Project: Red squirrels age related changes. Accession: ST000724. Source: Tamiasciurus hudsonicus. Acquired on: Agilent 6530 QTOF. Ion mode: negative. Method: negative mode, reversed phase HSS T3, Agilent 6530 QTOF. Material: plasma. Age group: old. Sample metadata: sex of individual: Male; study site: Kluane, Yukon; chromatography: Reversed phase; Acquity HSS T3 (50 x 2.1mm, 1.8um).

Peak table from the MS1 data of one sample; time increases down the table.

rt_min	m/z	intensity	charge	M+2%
22.37	583.475	1.4e3	-	-
22.37	351.129	1.3e3	-	-
22.37	423.310	1.3e3	-	-
22.38	720.409	8.3e3	1	24
22.38	381.259	5.3e3	1	-
22.38	738.392	4.8e3	1	-
22.38	806.444	2.8e3	-	-
22.38	710.386	2.4e3	1	-
22.38	409.305	2.1e3	-	-
22.38	748.410	2.0e3	-	-
22.38	174.955	2.0e3	-	-
22.38	119.908	2.0e3	-	-
22.38	736.411	1.8e3	-	-
22.38	365.264	1.8e3	-	-
22.38	906.536	1.5e3	-	-
22.38	750.412	1.5e3	1	-
22.39	144.923	7.0e3	-	-
22.39	762.420	6.6e3	1	-
22.39	463.297	5.2e3	-	-
22.39	604.318	4.9e3	-	-
22.39	620.356	3.4e3	-	-
22.39	564.330	3.2e3	-	-
22.39	389.161	3.1e3	-	-
22.39	712.399	2.7e3	1	-
22.39	764.431	2.6e3	-	-
22.39	323.254	2.4e3	-	-
22.39	716.390	2.1e3	-	-
22.39	826.476	2.1e3	-	-
22.39	163.897	2.0e3	-	-
22.39	692.382	2.0e3	-	-
22.39	890.532	2.0e3	1	-
22.39	368.247	1.9e3	-	-
22.39	946.553	1.9e3	-	-
22.39	453.274	1.8e3	-	-
22.39	782.443	1.7e3	1	66
22.39	718.397	1.6e3	-	-
22.39	599.313	1.5e3	-	-
22.39	754.410	1.5e3	-	-
22.39	808.472	1.3e3	-	-
22.39	724.412	1.3e3	-	-
22.40	706.392	4.1e3	1	-
22.40	241.216	4.0e3	-	-
22.40	550.351	3.6e3	-	-
22.40	716.399	2.2e3	-	-
22.40	714.407	2.2e3	-	-
22.40	718.391	2.1e3	-	-
22.40	412.162	2.0e3	-	-
22.40	543.335	1.8e3	-	-
22.40	650.365	1.8e3	-	-
22.40	433.294	1.6e3	-	-
22.40	192.927	1.3e3	-	-
22.41	307.189	6.0e3	1	-
22.41	305.179	6.0e3	1	-
22.41	690.397	5.1e3	1	-
22.41	368.130	4.0e3	-	-
22.41	585.491	2.8e3	1	-
22.41	451.307	2.2e3	-	-
22.41	571.477	2.1e3	1	-
22.41	179.056	1.8e3	-	-
22.41	455.270	1.2e3	-	-
22.41	842.520	5.4e3	1	21
22.41	864.571	3.0e3	-	-
22.41	636.363	3.0e3	-	-
22.41	760.549	2.5e3	-	-
22.41	491.352	1.5e3	-	-
22.42	528.305	1.8e3	-	-
22.42	583.339	1.3e3	-	-
22.43	638.280	4.4e3	1	-
22.43	465.309	2.7e3	-	-
22.43	464.300	2.0e3	-	-
22.43	466.302	1.7e3	-	-
22.44	652.297	7.0e3	1	-
22.44	399.276	3.7e3	-	-
22.45	385.239	5.0e3	1	-
22.45	714.503	2.2e3	1	-
22.45	636.354	2.0e3	-	-
22.45	481.298	2.0e3	-	-
22.45	445.295	1.8e3	-	-
22.45	573.483	1.3e3	-	-
22.46	702.327	5.4e3	-	-
22.46	546.285	4.3e3	-	-
22.46	425.327	3.6e3	1	-
22.46	489.310	3.1e3	-	-
22.46	129.936	2.4e3	-	-
22.46	322.239	1.8e3	-	-
22.46	714.279	1.7e3	1	58
22.46	838.478	1.4e3	-	-
22.46	146.924	1.4e3	-	-
22.46	281.247	1.3e3	-	-
22.46	624.310	4.4e3	1	44
22.46	173.927	2.9e3	-	-
22.46	405.236	2.5e3	-	-
22.46	593.362	2.3e3	-	-
22.46	217.952	1.9e3	-	-
22.46	136.992	1.4e3	-	-
22.46	692.293	1.3e3	-	-
22.47	682.392	3.4e3	1	-
22.47	369.238	3.1e3	-	-
22.47	365.232	2.5e3	-	-
22.47	792.569	2.4e3	-	-
22.47	354.148	2.3e3	-	-
22.47	303.232	2.3e3	-	-
22.47	119.908	1.8e3	-	-
22.47	487.312	1.3e3	-	-
22.47	603.500	1.3e3	-	-
22.48	666.397	6.5e3	1	26
22.48	339.215	5.2e3	1	-
22.48	686.385	4.1e3	1	-
22.48	251.201	3.5e3	-	-
22.48	682.396	2.8e3	1	-
22.48	688.393	2.6e3	-	-
22.48	608.349	2.4e3	-	-
22.48	812.458	2.3e3	1	-
22.48	389.161	1.3e3	-	-
22.48	953.538	1.3e3	-	-
22.48	136.891	1.3e3	-	-
22.49	431.315	3.4e3	-	-
22.49	788.440	2.7e3	1	-
22.49	134.892	2.5e3	-	-
22.49	357.143	2.3e3	-	-
22.49	870.513	2.3e3	1	-
22.49	457.282	2.1e3	-	-
22.49	353.201	1.8e3	-	-
22.49	762.442	1.7e3	1	-
22.49	656.372	1.6e3	-	-
22.50	538.333	8.0e3	1	-
22.50	477.392	7.4e3	-	-
22.50	273.208	7.3e3	1	-
22.50	524.336	6.9e3	1	-
22.50	650.401	6.7e3	1	-
22.50	573.492	6.7e3	1	-
22.50	582.358	6.3e3	1	-
22.50	346.100	4.5e3	-	-
22.50	375.133	4.4e3	1	56
22.50	748.546	4.3e3	-	-
22.50	796.461	2.6e3	1	-
22.50	892.528	2.5e3	-	-
22.50	852.486	2.5e3	1	-
22.50	764.544	2.2e3	-	-
22.50	596.342	2.1e3	-	-
22.50	884.522	1.8e3	-	-
22.50	365.105	1.8e3	-	-
22.50	741.531	1.7e3	-	-
22.50	719.422	1.7e3	-	-
22.50	808.469	1.7e3	-	-
22.50	455.409	1.6e3	-	-
22.50	836.472	1.5e3	-	-
22.50	856.475	1.4e3	-	-
22.50	313.167	1.4e3	-	-
22.50	514.309	1.4e3	-	-
22.50	287.158	1.4e3	-	-
22.50	344.278	1.3e3	-	-
22.50	909.554	1.3e3	-	-
22.51	710.424	7.6e3	1	-
22.51	616.362	7.6e3	1	14
22.51	752.436	5.9e3	1	39
22.51	559.476	5.5e3	1	21
22.51	400.157	4.1e3	-	-
22.51	439.342	3.2e3	1	-
22.51	363.175	2.8e3	-	-
22.51	676.386	2.6e3	1	-
22.51	742.415	2.3e3	1	-
22.51	866.499	2.2e3	1	53
22.51	864.538	2.0e3	-	-
22.51	740.529	2.0e3	-	-
22.51	662.412	1.7e3	-	-
22.51	431.173	1.6e3	-	-
22.51	342.149	1.6e3	-	-
22.51	607.354	1.4e3	-	-
22.51	436.283	7.5e3	-	-
22.51	356.130	6.4e3	-	-
22.51	581.478	4.6e3	1	-
22.51	750.451	4.3e3	1	-
22.51	736.548	3.4e3	-	-
22.51	423.277	2.1e3	-	-
22.51	414.139	2.0e3	-	-
22.52	623.343	4.2e3	-	-
22.52	612.308	3.0e3	-	-
22.52	640.294	3.0e3	-	-
22.52	494.323	2.8e3	-	-
22.52	722.421	2.1e3	-	-
22.52	363.246	2.0e3	-	-
22.52	714.485	1.8e3	-	-
22.52	814.455	1.6e3	-	-
22.52	772.435	1.3e3	-	-
22.53	466.296	7.2e3	-	-
22.53	668.381	6.7e3	1	-
22.53	820.473	2.3e3	-	-
22.53	363.251	2.2e3	-	-
22.53	741.409	2.1e3	-	-
22.53	925.538	1.9e3	-	-
22.54	367.245	7.1e3	1	-
22.54	381.260	6.5e3	1	37
22.54	864.527	2.1e3	-	-
22.54	940.538	1.7e3	1	55
22.54	173.929	1.7e3	-	-
22.54	248.962	1.6e3	-	-
22.54	946.531	1.5e3	-	-
22.54	285.241	1.4e3	-	-
22.54	867.515	1.3e3	-	-
22.55	922.532	6.5e3	1	-
22.55	680.402	4.9e3	1	-
22.55	449.323	2.1e3	-	-
22.55	824.466	1.9e3	-	-
22.55	632.376	1.8e3	-	-
22.55	325.272	1.7e3	-	-
22.55	836.487	1.7e3	1	-
22.55	798.457	1.4e3	-	-
22.55	928.516	1.4e3	-	-
22.55	132.943	1.3e3	-	-
22.55	377.446	1.2e3	-	-
22.56	582.336	6.4e3	1	41
22.56	888.530	5.3e3	-	-
22.56	684.405	5.1e3	1	-
22.56	327.259	4.2e3	1	-
22.56	516.323	3.2e3	1	-
22.56	766.448	3.1e3	1	60
22.56	746.427	2.6e3	1	92
22.56	337.156	2.4e3	-	-
22.56	912.515	2.3e3	1	92
22.56	810.468	2.1e3	-	-
22.56	838.473	2.0e3	-	-
22.56	699.425	1.6e3	-	-
22.56	954.542	1.5e3	1	-
22.56	807.457	1.3e3	-	-
22.56	379.153	1.3e3	-	-
22.56	956.524	1.3e3	-	-
22.56	910.527	1.2e3	-	-
22.56	756.431	4.6e3	1	-
22.56	660.365	4.0e3	-	-
22.56	702.408	3.6e3	-	-
22.56	778.453	3.6e3	1	79
22.56	733.418	3.6e3	-	-
22.56	734.424	3.4e3	-	-
22.56	438.300	3.3e3	-	-
22.56	504.310	3.2e3	-	-
22.56	776.439	2.9e3	1	-
22.56	464.153	2.3e3	-	-
22.56	824.572	2.2e3	-	-
22.56	721.448	2.1e3	-	-
22.56	762.432	2.1e3	-	-
22.56	782.443	2.0e3	1	-
22.57	770.447	7.9e3	1	34
22.57	790.452	6.7e3	1	46
22.57	816.465	6.3e3	1	-
22.57	904.521	4.9e3	1	-
22.57	639.374	3.2e3	-	-
22.57	760.429	3.1e3	-	-
22.57	924.540	3.0e3	1	-
22.57	696.390	2.7e3	1	-
22.57	732.412	2.6e3	-	-
22.57	396.117	2.6e3	-	-
22.57	802.451	2.4e3	1	-
22.57	407.159	2.4e3	-	-
22.57	736.422	2.2e3	-	-
22.57	860.496	2.1e3	-	-
22.57	782.453	2.0e3	1	-
22.57	731.419	1.9e3	-	-
22.57	427.147	1.9e3	-	-
22.57	938.525	1.9e3	1	-
22.57	700.403	1.8e3	1	-
22.57	840.479	1.8e3	-	-
22.57	896.504	1.8e3	-	-
22.57	875.527	1.8e3	-	-
22.57	315.192	1.6e3	-	-
22.57	786.444	1.6e3	-	-
22.57	415.122	1.5e3	-	-
22.57	278.368	1.5e3	-	-
22.57	900.538	1.4e3	-	-
22.57	467.331	1.3e3	-	-
22.57	481.182	1.2e3	-	-
22.58	377.144	6.4e3	1	-
22.58	890.549	6.2e3	1	-
22.58	450.172	6.2e3	1	-
22.58	826.473	5.9e3	1	-
22.58	265.217	5.8e3	-	-
22.58	704.414	5.6e3	-	-
22.58	657.372	5.0e3	-	-
22.58	638.367	4.5e3	-	-
22.58	834.477	4.4e3	1	-
22.58	425.149	4.4e3	-	-
22.58	794.452	3.7e3	1	-
22.58	808.457	3.4e3	1	-
22.58	335.178	3.2e3	-	-
22.58	652.383	2.4e3	-	-
22.58	894.522	2.1e3	-	-
22.58	392.167	1.7e3	-	-
22.58	934.548	1.6e3	1	-
22.58	707.411	1.5e3	-	-
22.58	645.400	1.5e3	-	-
22.58	850.490	1.5e3	-	-
22.58	949.552	1.4e3	-	-
22.58	884.506	1.3e3	-	-
22.59	738.425	6.7e3	1	-
22.59	800.578	6.7e3	1	-
22.59	406.146	5.3e3	-	-
22.59	816.459	4.8e3	1	62
22.59	804.468	3.1e3	1	-
22.59	550.351	1.9e3	-	-
22.59	878.533	1.9e3	-	-
22.59	928.523	1.5e3	-	-
22.60	876.551	5.9e3	1	-
22.60	882.514	2.1e3	-	-
22.61	297.243	8.0e3	1	-
22.61	820.484	4.5e3	1	-
22.61	626.324	2.9e3	-	-
22.61	709.412	2.0e3	-	-
22.61	614.364	1.9e3	-	-
22.61	868.541	1.6e3	1	-
22.61	580.361	5.4e3	1	-
22.61	451.341	3.5e3	-	-
22.61	620.385	2.3e3	-	-
22.61	370.292	1.6e3	-	-
22.61	365.231	1.4e3	-	-
22.61	749.434	1.3e3	-	-
22.62	481.307	8.1e3	-	-
22.62	728.433	7.0e3	1	-
22.62	353.145	6.8e3	1	-
22.62	426.171	6.5e3	-	-
22.62	609.367	6.0e3	-	-
22.62	590.365	5.8e3	1	-
22.62	817.583	5.6e3	-	-
22.62	708.413	5.1e3	1	-
22.62	759.397	5.0e3	-	-
22.62	967.611	3.3e3	-	-
22.62	389.191	2.9e3	-	-
22.62	806.460	2.1e3	-	-
22.62	932.544	2.1e3	1	-
22.62	784.454	1.9e3	-	-
22.62	403.145	1.7e3	-	-
22.62	838.488	1.7e3	1	-
22.62	383.162	1.7e3	-	-
22.62	179.055	1.5e3	-	-
22.62	708.650	1.4e3	1	-
22.62	931.537	1.4e3	-	-
22.62	507.440	1.4e3	-	-
22.63	696.409	4.9e3	1	-
22.63	750.426	4.3e3	1	-
22.63	401.149	4.2e3	-	-
22.63	648.374	3.5e3	-	-
22.63	611.366	2.8e3	-	-
22.63	745.576	2.5e3	1	-
22.63	372.118	2.5e3	-	-
22.63	440.152	2.5e3	-	-
22.63	760.586	2.0e3	-	-
22.63	880.510	2.0e3	-	-
22.63	769.456	1.9e3	-	-
22.63	714.405	1.8e3	-	-
22.63	828.495	1.5e3	-	-
22.63	680.402	1.5e3	-	-
22.63	719.431	1.4e3	-	-
22.63	368.167	1.4e3	-	-
22.64	906.533	5.6e3	1	64
22.64	542.340	4.4e3	1	-
22.64	712.402	4.2e3	-	-
22.64	382.146	3.9e3	-	-
22.64	914.536	3.3e3	1	-
22.64	864.539	2.3e3	-	-
22.64	916.553	2.2e3	1	-
22.64	651.419	1.9e3	-	-
22.64	898.520	1.9e3	-	-
22.64	768.438	1.8e3	-	-
22.64	382.263	1.6e3	-	-
22.64	957.970	1.5e3	-	-
22.64	608.364	1.4e3	-	-
22.64	483.308	1.4e3	-	-
22.64	859.516	1.4e3	-	-
22.64	640.375	1.3e3	-	-
22.64	798.459	1.3e3	-	-
22.65	690.416	4.2e3	-	-
22.65	948.544	2.8e3	1	-
22.65	842.489	2.6e3	-	-
22.65	930.535	2.5e3	-	-
22.65	896.514	2.4e3	-	-
22.65	951.609	2.4e3	1	-
22.65	464.313	2.1e3	-	-
22.65	900.530	1.9e3	-	-
22.65	902.522	1.8e3	-	-
22.65	889.536	1.6e3	-	-
22.65	658.375	1.6e3	-	-
22.65	698.620	1.5e3	-	-
22.65	910.540	1.5e3	-	-
22.66	682.413	5.0e3	1	-
22.66	674.378	3.9e3	-	-
22.66	673.376	3.1e3	-	-
22.66	714.505	2.1e3	-	-
22.66	802.475	2.1e3	1	-
22.66	792.466	2.0e3	-	-
22.66	918.536	1.6e3	-	-
22.66	850.505	1.5e3	-	-
22.66	800.465	1.5e3	-	-
22.66	711.395	6.3e3	-	-
22.66	594.352	3.8e3	-	-
22.66	720.418	3.2e3	-	-
22.66	713.400	3.1e3	-	-
22.66	752.459	2.1e3	-	-
22.66	960.578	1.6e3	-	-
22.66	662.407	1.6e3	-	-
22.66	848.506	1.6e3	-	-
22.66	430.147	1.5e3	-	-
